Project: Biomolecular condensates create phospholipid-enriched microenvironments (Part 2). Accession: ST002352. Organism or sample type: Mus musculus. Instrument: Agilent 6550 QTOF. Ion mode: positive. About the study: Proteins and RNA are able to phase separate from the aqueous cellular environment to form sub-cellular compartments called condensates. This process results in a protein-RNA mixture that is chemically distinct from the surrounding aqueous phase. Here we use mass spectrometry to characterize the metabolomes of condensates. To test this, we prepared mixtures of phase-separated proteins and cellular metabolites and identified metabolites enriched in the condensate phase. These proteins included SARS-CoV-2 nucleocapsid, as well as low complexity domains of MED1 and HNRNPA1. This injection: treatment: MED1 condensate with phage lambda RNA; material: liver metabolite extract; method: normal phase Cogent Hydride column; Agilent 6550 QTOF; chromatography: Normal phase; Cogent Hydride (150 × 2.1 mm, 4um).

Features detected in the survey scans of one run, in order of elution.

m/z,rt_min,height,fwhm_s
453.4,0.13,9.6e2,20
250.2,0.13,8.1e2,16
125.1,0.15,2.3e3,11
371.3,0.17,3.5e3,4
139.1,0.17,2.7e3,14
324.3,0.17,7.0e2,8
239.2,0.18,3.6e3,12
246.2,0.18,1.7e3,12
223.2,0.18,8.8e2,5
267.3,0.18,7.3e2,9
582.5,0.18,6.8e2,11
371.3,0.22,3.8e3,9
298.3,0.22,1.5e3,7
483.4,0.22,1.1e3,9
479.4,0.22,9.0e2,17
554.5,0.22,8.5e2,8
251.2,0.23,2.1e3,7
395.4,0.23,1.6e3,13
393.4,0.23,1.3e3,10
403.3,0.23,9.1e2,7
444.4,0.23,7.9e2,14
158.2,0.25,4.7e3,7
181.1,0.25,2.8e3,10
421.4,0.25,9.3e2,20
694.1,0.25,9.3e2,26
290.2,0.25,8.4e2,10
451.4,0.25,7.8e2,5
238.2,0.27,7.3e2,11
484.5,0.27,7.1e2,5
206.2,0.27,6.8e2,13
246.2,0.28,2.2e3,10
340.3,0.28,1.1e3,9
263.2,0.28,1.0e3,13
447.3,0.28,8.8e2,7
435.4,0.28,8.5e2,11
314.3,0.30,5.3e3,13
158.2,0.30,4.8e3,4
371.3,0.30,4.7e3,11
137.1,0.30,1.7e3,7
365.3,0.30,1.7e3,12
